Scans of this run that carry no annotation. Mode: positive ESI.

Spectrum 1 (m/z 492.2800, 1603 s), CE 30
59.0602 100
72.7012 49
79.7109 49
88.1123 58
148.5951 52

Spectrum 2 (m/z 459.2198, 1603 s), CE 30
59.0604 100
62.0930 76
353.0998 81
427.6575 76

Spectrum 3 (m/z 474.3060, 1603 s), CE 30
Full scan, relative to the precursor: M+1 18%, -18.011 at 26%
55.0717 80
56.3113 86
100.4302 100
105.1776 88
116.2994 89
118.6392 91
129.9650 88
158.7896 99
172.4355 96
223.6408 81

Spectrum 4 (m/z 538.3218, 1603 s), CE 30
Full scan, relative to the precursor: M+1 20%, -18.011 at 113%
129.0489 93
172.1767 100
187.8442 87
227.1303 88
272.1570 93
353.0754 91

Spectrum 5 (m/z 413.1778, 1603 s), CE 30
62.3305 87
64.6947 92
79.6766 98
80.6016 100
94.5351 87
95.9685 92
156.7354 90
237.8569 97

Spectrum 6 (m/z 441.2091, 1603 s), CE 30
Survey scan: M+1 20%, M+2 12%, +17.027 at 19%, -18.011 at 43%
121.8614 81
166.9053 86
239.9860 87
275.2562 100

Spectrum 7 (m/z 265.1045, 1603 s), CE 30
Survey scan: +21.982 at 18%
51.1182 82
60.0887 100
63.3412 85
74.2926 90
74.9184 91
86.5375 77
106.5676 89
114.7595 84
164.6247 89
177.0984 90

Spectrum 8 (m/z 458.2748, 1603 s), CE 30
88.0170 84
88.1117 97
228.8740 86
244.9438 100
405.3019 97
447.2893 74
454.1142 72

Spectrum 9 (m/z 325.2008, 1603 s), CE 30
50.0835 88
89.2798 97
151.7932 100
183.6866 86

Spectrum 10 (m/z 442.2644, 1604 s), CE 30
50.3102 92
55.7291 78
58.9299 90
83.7313 100
84.7919 88
144.2584 86
285.9827 94
417.1328 94

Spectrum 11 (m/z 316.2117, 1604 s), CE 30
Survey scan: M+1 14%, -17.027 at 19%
51.7416 88
90.9344 85
101.7273 85
132.5728 100
239.1285 80

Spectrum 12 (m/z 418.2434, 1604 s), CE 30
59.0324 58
59.0600 55
88.1120 100
99.0441 79
169.0859 66
260.8564 66

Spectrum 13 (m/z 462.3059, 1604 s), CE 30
88.1122 100
97.0646 51
112.8531 34
140.0134 33
203.0801 34

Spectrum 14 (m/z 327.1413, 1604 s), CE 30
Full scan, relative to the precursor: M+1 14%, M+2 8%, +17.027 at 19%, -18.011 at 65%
57.4165 85
140.5948 100
169.6909 94
171.4798 88
176.2209 81

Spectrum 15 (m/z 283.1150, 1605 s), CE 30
51.0149 29
104.9925 100
155.1075 37
232.8831 38
273.7308 34
283.1175 55

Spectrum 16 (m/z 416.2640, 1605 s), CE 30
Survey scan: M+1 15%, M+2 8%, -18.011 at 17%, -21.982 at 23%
59.0605 52
88.1122 100
121.8360 43
223.1675 41

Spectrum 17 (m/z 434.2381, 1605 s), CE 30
88.1121 100
99.0441 44
123.0805 45
125.0594 40
132.9781 38
169.0859 70
315.3100 43

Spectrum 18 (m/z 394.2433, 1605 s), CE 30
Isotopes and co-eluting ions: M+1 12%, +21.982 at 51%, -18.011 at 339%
70.0653 100
74.0580 88
118.0119 90
236.0074 94
238.1554 97

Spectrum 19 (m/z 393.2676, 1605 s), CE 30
59.0604 100
80.1143 41
100.8783 42
145.9709 40
149.0237 39
307.7583 38

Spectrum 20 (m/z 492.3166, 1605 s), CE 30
59.0602 93
113.0592 100
186.0790 76
211.9541 85
263.8415 73
407.0123 76

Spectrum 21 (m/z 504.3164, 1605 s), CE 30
59.0602 62
88.1122 100
97.0644 70
195.0932 50
416.0518 51

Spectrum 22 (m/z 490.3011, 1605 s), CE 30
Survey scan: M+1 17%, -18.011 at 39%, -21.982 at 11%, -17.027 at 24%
63.0333 53
88.1119 100
89.0525 81
97.0639 66

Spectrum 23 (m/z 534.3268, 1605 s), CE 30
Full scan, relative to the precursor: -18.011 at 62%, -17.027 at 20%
61.0112 87
88.1115 100
170.9588 85
239.1281 83
303.2068 87
462.7860 82

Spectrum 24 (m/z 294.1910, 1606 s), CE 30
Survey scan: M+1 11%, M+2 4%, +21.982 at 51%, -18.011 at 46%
88.5559 100
107.2178 88
146.2829 96
153.4954 100
210.1872 95
211.2788 87

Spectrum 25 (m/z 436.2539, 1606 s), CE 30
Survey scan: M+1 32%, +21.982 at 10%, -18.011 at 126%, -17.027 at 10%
53.4004 78
63.4261 82
77.2133 83
97.0646 100
99.0443 92
174.6916 84
189.7466 78
212.6241 78
271.1203 93
304.5118 84

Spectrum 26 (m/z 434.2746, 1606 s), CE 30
59.0604 60
62.4972 44
65.4546 42
88.1119 100
111.9863 43

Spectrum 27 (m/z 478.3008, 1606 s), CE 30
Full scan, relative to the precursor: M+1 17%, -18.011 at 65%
57.0696 76
115.0751 100
169.0856 98
435.3407 88

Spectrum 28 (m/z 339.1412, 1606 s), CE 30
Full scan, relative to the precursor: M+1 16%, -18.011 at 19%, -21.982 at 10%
137.0569 60
209.0787 77
256.9607 60
339.1382 100

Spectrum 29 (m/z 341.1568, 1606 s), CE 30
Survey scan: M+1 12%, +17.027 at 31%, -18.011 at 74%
83.3532 63
179.3220 51
209.0779 100
237.4384 59

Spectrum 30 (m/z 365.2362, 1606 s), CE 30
53.9553 52
59.0603 100
157.8292 58
210.8519 59
333.9166 56

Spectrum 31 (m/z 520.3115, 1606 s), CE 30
59.0601 100
88.1122 90
119.0030 73
123.0808 84
167.8602 74
329.9189 81
334.6577 70
442.7126 77

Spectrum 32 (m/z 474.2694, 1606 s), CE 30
55.6284 68
85.8820 60
88.1118 100
121.2075 61
140.2207 54

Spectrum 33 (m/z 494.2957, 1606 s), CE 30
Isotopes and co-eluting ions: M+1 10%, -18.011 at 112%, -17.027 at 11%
59.0604 100
59.3077 73
92.3937 70
93.8488 67
101.5320 74
125.6931 80
290.7403 72

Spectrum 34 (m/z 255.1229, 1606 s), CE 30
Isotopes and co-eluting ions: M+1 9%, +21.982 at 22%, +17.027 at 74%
92.7243 90
93.3844 84
111.4972 100
116.4972 84
167.6114 84

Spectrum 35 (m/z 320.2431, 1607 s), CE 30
54.9360 84
60.0096 100
79.4099 88
173.6131 100

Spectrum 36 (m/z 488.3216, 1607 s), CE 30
68.4655 43
88.1118 100
100.9620 44
138.8435 45
148.3907 39
165.5624 40

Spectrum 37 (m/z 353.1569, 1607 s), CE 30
63.6264 100
104.5805 91
218.9439 91
263.7737 94
284.5843 91
353.1536 100

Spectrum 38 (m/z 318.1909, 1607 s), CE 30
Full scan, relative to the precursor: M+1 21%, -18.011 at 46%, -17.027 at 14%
54.0438 36
97.0647 88
99.0440 100
113.0599 95
123.0800 49
135.8606 38
318.1932 58

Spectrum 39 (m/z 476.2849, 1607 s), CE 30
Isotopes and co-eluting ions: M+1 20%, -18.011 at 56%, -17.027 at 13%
54.5427 56
59.0606 65
88.1122 100
91.8220 49
97.0651 52
144.4795 48

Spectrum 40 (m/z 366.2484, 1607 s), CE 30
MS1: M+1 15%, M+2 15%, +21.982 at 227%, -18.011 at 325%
98.8899 79
182.9573 100
247.8546 77
270.0821 68

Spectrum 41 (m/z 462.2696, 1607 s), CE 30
55.6662 51
69.9745 47
71.8566 46
88.1121 100
122.4996 51
123.0812 56

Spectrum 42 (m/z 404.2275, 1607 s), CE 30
88.1119 100
97.0649 40
99.0436 36
103.9771 29
288.7389 27

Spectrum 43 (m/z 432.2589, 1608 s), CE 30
59.7214 24
88.1118 100
101.3048 23
106.0261 23
129.2126 24
159.6934 24
205.4166 23

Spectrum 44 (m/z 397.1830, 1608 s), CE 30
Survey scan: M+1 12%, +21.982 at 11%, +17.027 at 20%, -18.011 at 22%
52.5124 88
55.6527 96
169.7947 100
264.2848 95

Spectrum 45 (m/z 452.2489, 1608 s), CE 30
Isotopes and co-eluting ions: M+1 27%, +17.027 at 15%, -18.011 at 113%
61.6815 95
63.5558 100
245.3545 83
304.9187 100

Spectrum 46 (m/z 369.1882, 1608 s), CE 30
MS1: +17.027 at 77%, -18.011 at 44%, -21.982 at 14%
64.2478 66
72.8181 73
93.8509 72
159.2777 82
209.0802 100
247.4288 80

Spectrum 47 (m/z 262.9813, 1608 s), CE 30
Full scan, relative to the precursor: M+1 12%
104.9923 100
161.7753 20
202.3766 19
218.2258 19

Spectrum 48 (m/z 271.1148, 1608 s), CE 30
63.0435 93
94.9369 96
133.8749 96
266.1023 100

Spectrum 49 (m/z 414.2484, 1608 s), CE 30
88.1119 100
113.9801 75
175.4209 69

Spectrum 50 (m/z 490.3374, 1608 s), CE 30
86.0848 59
88.1125 100
135.0365 61
146.8685 59
199.1031 63
234.0959 57
238.9940 58

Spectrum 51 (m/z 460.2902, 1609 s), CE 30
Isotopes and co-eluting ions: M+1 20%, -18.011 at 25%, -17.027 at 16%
88.1118 100
119.0853 60
123.0034 42
142.1497 41

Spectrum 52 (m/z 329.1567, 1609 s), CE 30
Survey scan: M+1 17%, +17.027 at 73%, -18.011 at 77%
88.4443 45
91.8949 41
128.6935 53
139.5814 44
255.1190 56
286.4140 46
327.6267 44
329.1583 100

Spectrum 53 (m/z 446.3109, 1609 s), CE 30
59.0605 48
88.1120 100
104.9916 35
248.7989 39

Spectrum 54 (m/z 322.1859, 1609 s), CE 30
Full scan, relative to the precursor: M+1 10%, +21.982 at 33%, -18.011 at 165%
57.0692 77
58.6551 93
61.8048 100
66.6910 93
71.1994 73
85.9194 71
101.5541 84
156.6884 76

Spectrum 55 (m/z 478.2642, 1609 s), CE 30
59.0603 100
113.0593 65
114.1435 55
122.9983 57
382.4237 75

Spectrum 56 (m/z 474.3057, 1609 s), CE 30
74.0295 86
88.1119 100
152.8965 100
172.2076 84
311.8564 96

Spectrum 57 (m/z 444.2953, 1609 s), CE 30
52.7695 43
88.1119 100
112.0131 42
118.3742 46

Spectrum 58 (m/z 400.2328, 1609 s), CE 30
52.6897 56
54.8072 51
88.1119 100
106.0660 69

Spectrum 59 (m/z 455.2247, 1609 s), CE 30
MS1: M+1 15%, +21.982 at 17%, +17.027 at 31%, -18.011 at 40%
58.1158 80
59.0604 92
61.0017 76
66.5782 100
84.1925 81
85.2287 77
89.3358 87
106.7330 83
112.3927 78
158.9328 84
178.3580 84
411.5264 83

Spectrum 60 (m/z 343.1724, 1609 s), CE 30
76.8215 75
87.8057 75
96.9823 95
98.6531 78
99.7225 80
114.1777 100
154.4949 79
232.5319 84

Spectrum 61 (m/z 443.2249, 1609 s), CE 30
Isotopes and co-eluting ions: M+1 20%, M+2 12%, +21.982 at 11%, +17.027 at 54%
75.3475 96
206.4848 100

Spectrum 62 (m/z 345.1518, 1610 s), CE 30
88.1119 81
92.8660 83
104.9918 91
123.0421 100
195.0025 75
224.8552 75

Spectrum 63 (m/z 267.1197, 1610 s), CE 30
53.7313 43
102.5204 60
123.0809 70
187.3974 49
250.2241 46
267.1212 100

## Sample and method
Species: Caenorhabditis elegans
Instrument: Thermo Orbitrap ID-X Tribrid
Study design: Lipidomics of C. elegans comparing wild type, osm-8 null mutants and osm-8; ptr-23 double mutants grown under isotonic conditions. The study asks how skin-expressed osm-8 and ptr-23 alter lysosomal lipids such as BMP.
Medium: NGM plates with OP50, 51 mM NaCl
Material: whole worms (day 1 adults)
Genotype: wild type
Time: day 1 adult
Method: positive mode lipidomics, C18
Project: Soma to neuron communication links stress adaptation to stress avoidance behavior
